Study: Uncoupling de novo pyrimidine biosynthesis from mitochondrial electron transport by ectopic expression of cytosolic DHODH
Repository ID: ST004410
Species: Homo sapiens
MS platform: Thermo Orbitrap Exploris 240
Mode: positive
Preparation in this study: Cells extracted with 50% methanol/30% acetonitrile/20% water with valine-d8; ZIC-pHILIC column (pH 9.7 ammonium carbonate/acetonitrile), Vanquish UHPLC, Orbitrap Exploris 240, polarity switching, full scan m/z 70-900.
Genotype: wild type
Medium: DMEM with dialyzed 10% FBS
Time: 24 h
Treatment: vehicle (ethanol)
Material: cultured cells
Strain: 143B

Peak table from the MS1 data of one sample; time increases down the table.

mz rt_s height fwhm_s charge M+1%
95.219 874 2.8e5 8 - -
540.349 874 2.7e5 19 - -
211.952 874 2.3e5 8 - -
816.251 874 2.1e5 7 - -
80.869 874 2.1e5 17 - -
857.740 874 1.9e5 6 - -
84.533 874 1.7e5 6 - -
319.904 875 1.2e6 24 - -
61.423 875 1.1e6 21 - -
615.815 875 1.0e6 21 - -
854.296 875 8.8e5 18 - -
837.716 875 8.8e5 7 - -
317.916 875 8.8e5 16 - -
644.340 875 6.2e5 21 - -
168.950 875 5.9e5 13 - -
60.985 875 4.4e5 7 - -
688.304 875 4.1e5 20 - -
748.332 875 4.0e5 17 - -
658.758 875 1.5e5 6 - -
499.828 876 9.7e5 19 - -
106.972 876 7.5e5 25 - -
466.855 876 7.4e5 20 - -
532.833 876 5.3e5 19 - -
168.941 876 4.9e5 13 - -
647.784 876 4.7e5 12 - -
626.291 876 3.5e5 14 - -
848.722 876 3.3e5 17 - -
887.269 876 2.4e5 7 - -
382.905 876 2.1e5 26 - -
527.887 877 7.8e5 24 - -
759.824 877 6.5e5 20 - -
68.728 877 5.1e5 6 - -
824.798 877 2.5e5 7 - -
830.781 878 7.9e5 7 - -
841.772 878 4.6e5 5 - -
611.807 878 4.3e5 5 - -
642.811 878 3.6e5 14 - -
852.763 878 2.5e5 6 - -
142.967 878 2.4e5 24 - -
653.798 878 2.3e5 7 - -
128.974 878 1.9e5 6 - -
560.799 878 1.4e5 8 - -
777.799 879 9.8e5 7 - -
850.790 879 6.9e5 7 - -
622.798 879 5.3e5 4 - -
589.825 879 4.9e5 8 - -
340.869 879 4.1e5 6 - -
872.773 879 4.0e5 6 - -
666.762 879 2.9e5 8 - -
168.951 879 2.7e5 13 - -
686.758 879 2.5e5 7 - -
719.745 879 2.3e5 7 - -
201.073 879 2.2e5 13 - -
254.932 879 2.2e5 24 - -
735.808 880 1.1e6 6 - -
693.817 880 8.7e5 7 - -
819.790 880 8.1e5 7 - -
746.799 880 7.7e5 7 - -
704.808 880 7.7e5 6 - -
631.816 880 7.3e5 5 - -
766.808 880 7.3e5 7 - -
808.799 880 7.2e5 5 - -
600.816 880 6.9e5 5 - -
788.790 880 6.6e5 6 - -
724.817 880 6.5e5 7 - -
799.781 880 6.4e5 5 - -
684.798 880 6.4e5 6 - -
861.781 880 6.3e5 7 - -
715.799 880 5.7e5 6 - -
673.808 880 5.7e5 7 - -
757.790 880 5.2e5 7 - -
613.780 880 5.0e5 4 - -
578.834 880 4.7e5 5 - -
609.834 880 4.7e5 7 - -
620.825 880 4.5e5 5 - -
695.790 880 3.9e5 5 - -
549.807 880 3.8e5 5 - -
768.780 880 3.7e5 7 - -
682.826 880 3.7e5 6 - -
737.781 880 3.6e5 6 - -
226.927 880 3.4e5 7 - -
569.816 880 3.3e5 7 - -
790.766 880 2.9e5 6 - -
675.783 880 2.8e5 8 - -
778.300 880 2.5e5 9 - -
842.713 880 2.4e5 5 - -
101.079 880 2.3e5 502 - -
516.834 880 1.8e5 6 - -
674.749 880 1.1e6 6 - -
816.786 880 1.0e6 7 1 20
754.786 880 1.0e6 7 - -
662.816 880 7.8e5 7 - -
838.768 880 7.0e5 7 - -
651.825 880 6.5e5 7 - -
827.778 880 5.0e5 4 - -
701.804 880 4.7e5 6 - -
714.742 880 4.6e5 5 - -
712.795 880 4.5e5 5 - -
640.835 880 4.1e5 7 - -
726.793 880 4.0e5 10 - -
785.786 880 3.9e5 5 - -
723.786 880 3.9e5 4 - -
796.777 880 3.3e5 4 - -
810.774 880 3.2e5 8 - -
758.732 880 3.2e5 6 - -
617.821 880 3.0e5 7 - -
650.794 880 3.0e5 4 - -
234.929 880 2.8e5 13 - -
807.768 880 2.5e5 6 - -
672.803 880 1.7e5 4 - -
436.841 881 1.1e6 7 - -
714.768 881 1.1e6 7 - -
652.767 881 1.1e6 7 1 14
710.822 881 6.3e5 9 - -
736.749 881 5.9e5 7 - -
798.750 881 5.0e5 7 - -
776.768 881 4.4e5 7 - -
504.811 881 4.4e5 4 - -
690.723 881 4.1e5 6 - -
597.812 881 4.0e5 4 - -
681.795 881 3.9e5 6 - -
659.812 881 3.7e5 5 - -
820.732 881 3.5e5 7 - -
794.805 881 3.4e5 7 - -
780.713 881 3.3e5 6 - -
743.795 881 2.7e5 7 - -
765.777 881 2.6e5 5 - -
633.791 881 2.1e5 7 - -
138.919 881 1.5e5 12 - -
626.840 882 7.1e5 7 - -
832.759 882 4.2e5 10 - -
730.742 882 3.9e5 9 - -
774.795 882 3.8e5 5 - -
759.766 882 3.2e5 9 - -
690.813 882 2.6e5 7 - -
792.741 882 2.4e5 6 - -
731.772 882 2.1e5 5 - -
374.867 883 1.1e6 8 - -
330.877 883 1.1e6 8 - -
624.777 883 9.7e5 8 - -
562.777 883 8.9e5 6 - -
646.759 883 8.0e5 7 - -
708.759 883 7.5e5 7 - -
668.741 883 5.4e5 7 - -
854.741 883 2.7e5 6 - -
752.724 883 2.6e5 6 - -
801.759 883 2.4e5 6 - -
374.892 883 2.2e5 5 - -
725.764 883 2.0e5 5 - -
544.855 883 2.0e5 6 - -
458.875 883 1.9e5 7 - -
809.747 883 1.5e5 6 - -
728.767 883 1.5e5 7 - -
62.723 883 1.3e5 7 - -
129.139 883 1.1e5 12 - -
602.795 884 1.1e6 6 - -
540.795 884 1.1e6 7 - -
686.777 884 1.0e6 7 - -
664.796 884 9.7e5 7 - -
748.778 884 7.2e5 6 - -
412.848 884 6.8e5 11 - -
770.760 884 6.1e5 6 - -
534.761 884 6.0e5 10 - -
702.751 884 5.9e5 8 - -
624.752 884 5.4e5 7 - -
724.733 884 4.5e5 6 - -
578.751 884 4.2e5 10 - -
786.734 884 3.1e5 9 - -
520.785 884 2.8e5 6 - -
684.715 884 2.8e5 8 - -
458.810 884 2.8e5 8 - -
746.715 884 2.6e5 6 - -
226.911 884 2.5e5 8 - -
706.697 884 2.3e5 6 - -
270.900 884 2.2e5 10 - -
717.776 884 2.0e5 8 - -
290.895 884 1.8e5 4 - -
767.755 884 1.8e5 6 - -
520.811 884 1.8e5 9 - -
683.772 884 1.7e5 8 - -
498.829 884 1.7e5 8 - -
694.764 884 1.7e5 5 - -
814.725 884 1.6e5 6 - -
848.734 884 1.5e5 9 - -
666.794 884 1.5e5 6 - -
580.813 885 1.1e6 7 - -
328.866 885 7.4e5 10 - -
596.787 885 7.3e5 10 - -
764.752 885 3.7e5 8 - -
452.815 885 3.1e5 6 - -
662.733 885 2.9e5 8 - -
302.855 885 2.6e5 23 - -
558.767 885 1.9e5 5 - -
452.803 885 1.9e5 9 - -
762.689 885 1.8e5 5 - -
741.738 885 1.8e5 4 - -
626.775 885 1.7e5 4 - -
602.731 885 1.7e5 6 - -
330.864 885 1.7e5 8 - -
744.742 885 1.2e5 6 - -
642.724 885 1.1e5 4 - -
364.855 885 1.1e5 11 - -
733.750 885 9.9e4 7 - -
414.846 885 9.4e4 10 - -
472.786 886 8.6e5 9 - -
284.876 886 8.5e5 10 - -
574.805 886 6.8e5 9 - -
534.787 886 6.7e5 9 - -
600.733 886 6.4e5 7 - -
512.805 886 6.1e5 10 - -
618.769 886 5.7e5 8 - -
680.770 886 5.4e5 8 - -
430.794 886 5.1e5 8 - -
640.751 886 4.1e5 8 - -
346.851 886 4.0e5 8 - -
496.766 886 3.3e5 9 - -
616.707 886 3.2e5 8 - -
550.735 886 3.0e5 7 - -
640.725 886 2.5e5 7 - -
678.707 886 2.0e5 7 - -
536.785 886 1.8e5 6 - -
536.759 886 1.8e5 7 - -
244.884 886 1.7e5 8 - -
598.785 886 1.5e5 7 - -
620.768 886 1.4e5 6 - -
430.820 886 1.0e5 9 - -
698.742 886 8.4e4 7 - -
450.804 887 9.3e5 9 - -
80.954 887 8.1e5 14 - -
510.742 887 6.7e5 7 - -
556.769 887 6.1e5 8 - -
240.886 887 5.7e5 11 - -
488.760 887 4.4e5 7 - -
718.726 887 3.8e5 7 - -
340.804 887 2.6e5 9 - -
594.725 887 2.3e5 8 - -
147.169 887 2.0e5 72 - -
700.689 887 1.8e5 7 - -
658.788 887 1.7e5 7 - -
164.898 887 1.6e5 10 - -
576.803 887 1.4e5 7 - -
420.752 887 1.4e5 7 - -
468.789 887 1.1e5 7 - -
722.671 887 1.1e5 7 - -
642.750 887 1.0e5 7 - -
694.682 887 9.9e4 7 - -
658.724 887 8.9e4 8 - -
528.715 887 8.7e4 8 - -
691.761 887 7.6e4 11 - -
775.743 887 6.8e4 7 - -
338.806 888 8.1e5 9 - -
382.796 888 5.8e5 9 - -
428.822 888 5.5e5 8 - -
466.778 888 4.1e5 7 - -
344.840 888 3.4e5 9 - -
368.820 888 3.0e5 9 - -
634.743 888 3.0e5 7 - -
528.779 888 2.7e5 9 - -
550.761 888 2.6e5 9 - -
526.716 888 2.5e5 8 - -
572.743 888 2.4e5 9 - -
656.725 888 2.3e5 10 - -
512.740 888 2.2e5 8 - -
740.708 888 2.2e5 7 - -
444.796 888 2.2e5 7 - -
318.829 888 1.9e5 13 - -
780.726 888 1.8e5 8 - -
628.735 888 1.6e5 6 - -
742.770 888 1.6e5 9 - -
699.747 888 1.5e5 5 - -
490.758 888 1.5e5 7 - -
514.803 888 1.5e5 7 - -
504.734 888 1.3e5 6 - -
734.700 888 1.3e5 6 - -
614.759 888 1.2e5 7 - -
468.776 888 1.2e5 11 - -
566.735 888 1.1e5 6 - -
756.682 888 9.2e4 4 - -
758.743 888 9.1e4 9 - -
346.838 888 8.9e4 8 - -
636.741 888 8.5e4 7 - -
300.850 888 8.3e4 7 - -
178.873 889 1.1e6 9 - -
298.814 889 1.1e6 8 - -
404.778 889 6.9e5 9 - -
250.051 889 6.7e5 25 - -
444.770 889 6.5e5 7 - -
218.866 889 4.2e5 9 - -
300.812 889 3.8e5 8 - -
612.761 889 3.7e5 9 - -
696.744 889 2.8e5 7 - -
590.779 889 2.7e5 8 - -
406.776 889 2.1e5 9 - -
446.768 889 2.0e5 7 - -
268.870 889 1.9e5 9 - -
384.794 889 1.8e5 7 - -
460.745 889 1.7e5 7 - -
632.681 889 1.6e5 6 - -
286.874 889 1.5e5 7 - -
260.858 889 1.4e5 6 - -
712.717 889 1.3e5 7 - -
566.709 889 1.2e5 6 - -
354.780 889 1.2e5 7 - -
180.872 889 1.2e5 8 - -
490.823 889 1.0e5 7 - -
650.717 889 1.0e5 7 - -
672.699 889 8.7e4 6 - -
360.814 889 8.6e4 7 - -
96.928 890 7.2e5 12 - -
258.891 890 5.6e5 22 - -
274.865 890 2.6e5 14 - -
232.842 890 1.4e5 9 - -
398.770 890 1.0e5 5 - -
314.788 890 7.9e4 7 - -
280.873 891 4.3e5 25 - -
160.905 891 1.7e5 9 - -
296.847 892 2.6e5 15 - -
252.883 893 1.5e5 12 - -
240.144 893 1.3e5 81 - -
214.927 893 1.3e5 18 - -
312.821 893 8.0e4 9 - -
236.909 893 6.2e5 19 - -
332.162 894 2.3e5 21 - -
277.095 894 1.1e5 15 - -
243.981 898 1.5e5 20 - -
203.223 898 1.1e5 69 - -
402.883 901 7.9e5 22 - -
486.865 901 4.0e5 26 - -
568.785 901 3.2e5 27 - -
464.883 901 2.8e5 22 - -
508.847 901 2.8e5 27 - -
358.893 901 2.7e5 22 - -
526.883 901 2.7e5 21 - -
314.903 901 2.4e5 4 - -
548.865 901 2.2e5 26 - -
670.804 901 2.1e5 24 - -
546.803 901 1.8e5 21 - -
275.914 901 1.8e5 10 - -
630.785 901 1.6e5 20 - -
608.778 901 1.3e5 28 - -
652.767 901 1.2e5 23 - -
276.915 901 9.3e4 15 - -
674.749 901 8.1e4 28 - -
816.787 901 7.4e4 14 - -
610.866 901 7.0e4 22 - -
62.982 906 1.0e5 7 - -
128.957 907 1.0e5 11 - -
754.786 907 9.0e4 24 - -
838.768 907 6.9e4 19 - -
570.847 910 2.3e5 27 - -
636.793 910 1.2e5 20 - -
316.188 910 1.1e5 31 - -
424.865 911 6.4e5 27 - -
486.839 911 4.2e5 26 - -
552.811 911 3.0e5 21 - -
128.955 911 2.5e5 7 - -
614.811 911 1.4e5 20 - -
658.775 911 9.4e4 19 - -
446.847 912 8.8e5 28 1 5
654.830 912 1.7e5 24 - -
592.804 912 1.1e5 20 - -
698.794 912 9.3e4 26 - -
800.813 912 9.3e4 19 - -
592.829 913 1.6e5 23 - -
716.830 913 1.3e5 24 - -
676.812 913 1.3e5 21 - -
632.848 914 1.7e5 26 - -
738.812 914 8.9e4 19 - -
261.121 914 8.1e4 47 - -
128.957 914 7.1e4 13 - -
530.829 918 1.8e5 29 - -
560.810 918 8.4e4 38 - -
158.165 919 9.9e4 73 - -
476.828 925 7.1e4 41 - -
392.845 925 1.8e5 43 - -
684.812 925 8.4e4 33 - -
343.647 927 2.0e5 35 2 23
538.828 927 1.1e5 41 - -
343.145 930 7.5e5 39 1 6
470.820 932 9.0e4 31 - -
454.846 933 1.2e5 44 - -
84.044 934 8.2e4 172 - -
494.864 934 7.0e4 45 - -
408.819 936 1.1e5 30 - -
516.846 936 1.0e5 44 - -
554.802 936 7.9e4 30 - -
326.874 937 3.3e5 45 - -
370.863 937 1.7e5 46 - -
432.864 937 9.2e4 46 - -
578.847 937 6.8e4 44 - -
342.848 938 2.1e5 32 - -
386.837 938 1.2e5 33 - -
304.892 938 1.0e5 36 - -
492.802 938 8.3e4 29 - -
348.881 939 1.8e5 49 - -
500.801 942 1.1e5 29 - -
568.809 942 9.6e4 25 - -
448.838 942 8.1e4 30 - -
286.881 943 5.7e5 51 - -
302.855 943 3.0e5 32 - -
